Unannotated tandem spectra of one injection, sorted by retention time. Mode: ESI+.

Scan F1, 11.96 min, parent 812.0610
117.0915:53 233.1758:56 438.2902:81 447.2924:74 467.3097:53 496.3286:69 505.3377:57 525.3491:82 554.3713:100 554.8726:79 563.3784:59 583.3936:71 612.4172:59 612.9158:50 621.4229:51 641.4363:72 641.9366:50 670.4561:53 670.9587:67 737.4991:57 795.5438:71 812.0615:57

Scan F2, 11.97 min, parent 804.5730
108.0854:22 115.0743:27 117.0900:77 157.1204:39 175.1329:100 233.1752:99 291.2157:41 313.2026:26 389.2496:37 447.2940:35 467.3079:38 496.3262:29 505.3356:49 554.3724:29 563.3786:69 564.3774:30 583.8947:25 621.4199:35 641.4376:25 679.4598:66 737.5012:58 795.5430:50

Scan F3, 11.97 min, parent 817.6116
115.0774:34 117.0920:93 157.1218:51 175.1321:85 233.1765:100 291.2199:33 389.2539:35 447.2930:27 467.3142:30 496.3330:31 505.3366:42 525.3546:37 554.3785:29 563.3811:32 583.3898:32 612.4129:30 621.4216:42 641.4357:32 670.4539:30 679.4658:36 737.5044:39 795.5375:34

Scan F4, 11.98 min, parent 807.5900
117.0909:70 175.1329:97 186.1232:51 215.1446:42 233.1758:100 389.2502:41 409.2663:66 438.2893:54 447.2930:71 467.3056:55 496.3310:43 505.3361:72 525.3507:62 554.3707:63 563.3763:61 583.3927:58 612.4169:60 621.4186:66 641.4352:45 679.4633:71 737.5063:71 795.5471:68

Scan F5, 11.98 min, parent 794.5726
117.0903:58 157.1246:63 175.1334:90 215.1493:53 233.1757:81 291.2153:46 389.2562:49 438.2848:53 447.2934:69 467.3091:77 496.3294:49 505.3358:75 525.3535:60 554.3684:84 554.8756:43 563.3793:100 583.8954:43 612.4131:51 621.4164:71 670.4600:54 679.4584:53 737.5032:64

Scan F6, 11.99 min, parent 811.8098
117.0905:56 175.1332:57 233.1762:62 389.2534:59 447.2936:68 467.3084:73 467.8122:49 496.3305:78 505.3365:68 525.3516:68 554.3718:75 563.3764:62 583.3925:74 583.8950:57 612.4158:66 641.4338:68 641.9377:57 670.4528:50 699.4807:52 737.5051:64 795.5452:61 811.8080:100

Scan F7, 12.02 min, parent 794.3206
117.0910:60 157.1222:39 175.1326:74 215.1449:48 233.1760:100 380.2461:48 447.2903:53 467.3121:87 496.3323:65 496.8401:50 505.3361:74 525.3472:58 554.3698:51 563.3759:69 612.4131:45 621.4151:54 641.4360:50 670.9572:56 679.4528:77 699.4755:43 728.4949:46 737.5068:89

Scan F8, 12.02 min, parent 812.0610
409.2670:69 438.2869:82 447.2946:82 467.3102:71 496.3318:93 505.3380:54 525.3502:100 525.8528:54 554.3743:96 554.8712:61 583.3935:98 583.8945:57 612.4163:95 612.9152:60 621.4186:67 641.4324:73 641.9351:66 670.4533:74 699.4791:74 699.9826:53 795.5452:70 812.0643:82

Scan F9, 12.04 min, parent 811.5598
175.1325:25 409.2652:28 438.2897:33 447.2937:24 467.3099:28 496.3308:33 505.3405:22 525.3519:37 554.3742:39 554.8766:23 563.3785:21 583.3941:28 583.8950:24 612.4155:33 612.9158:22 641.4332:39 641.9390:24 670.4557:26 699.4747:29 786.5384:24 795.5436:24 811.5605:100

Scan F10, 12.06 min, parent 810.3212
186.1246:57 380.2470:53 409.2683:65 438.2880:82 467.3063:92 467.8116:51 496.3301:70 505.3382:55 525.3502:100 525.8538:66 554.3733:97 554.8738:56 583.3931:86 583.8947:61 612.4152:88 612.9166:63 641.4360:65 670.4586:67 699.4774:64 728.4970:51 729.0017:50 795.5436:56

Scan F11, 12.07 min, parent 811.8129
380.2457:15 409.2676:31 438.2885:22 447.2952:16 467.3084:28 467.8111:15 473.9810:15 493.3311:15 496.3311:27 525.3510:22 554.3721:22 583.3921:28 583.8940:16 612.4148:30 612.9146:17 641.4365:22 670.4530:19 670.9581:15 699.4758:24 728.4991:19 758.0182:16 811.8091:100

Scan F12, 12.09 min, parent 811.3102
380.2502:7 409.2662:8 435.2872:7 438.2859:9 454.9711:7 467.3084:8 473.9792:6 493.3282:7 496.3299:9 512.6717:6 525.3483:11 554.3714:9 583.3936:10 583.8947:8 612.4141:10 641.4331:9 670.4569:7 670.9557:6 699.4781:6 728.4931:7 795.5410:6 811.3085:100

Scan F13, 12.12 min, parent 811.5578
226.9522:4 409.2643:3 438.2909:5 454.9706:3 467.3044:4 493.3289:4 493.6602:3 496.3315:6 512.6724:3 525.3490:4 554.3719:5 583.3912:7 612.4096:7 670.4548:3 670.9629:3 699.4760:5 699.9789:3 729.0071:4 757.5101:3 758.0231:3 797.0469:6 811.5578:100

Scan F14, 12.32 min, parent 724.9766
562.0058:5 582.0180:11 602.0228:10 637.9545:6 663.9418:5 681.9535:13 683.9506:22 684.9570:6 685.9618:12 701.9627:100 702.9609:20 703.9602:44 704.9639:7 711.9573:21 712.9639:4 713.9464:6 724.9736:8

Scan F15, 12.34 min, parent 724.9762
582.0172:15 602.0266:9 681.9505:10 682.9601:5 683.9529:21 685.9467:7 701.9599:100 702.9673:17 703.9573:44 704.9649:6 711.9509:11 713.9562:7 724.9674:4

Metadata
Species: Mus musculus
Mass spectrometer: impact
Extract: methanol-water (1:1)
Material: caecum tissue
Health: healthy
Method: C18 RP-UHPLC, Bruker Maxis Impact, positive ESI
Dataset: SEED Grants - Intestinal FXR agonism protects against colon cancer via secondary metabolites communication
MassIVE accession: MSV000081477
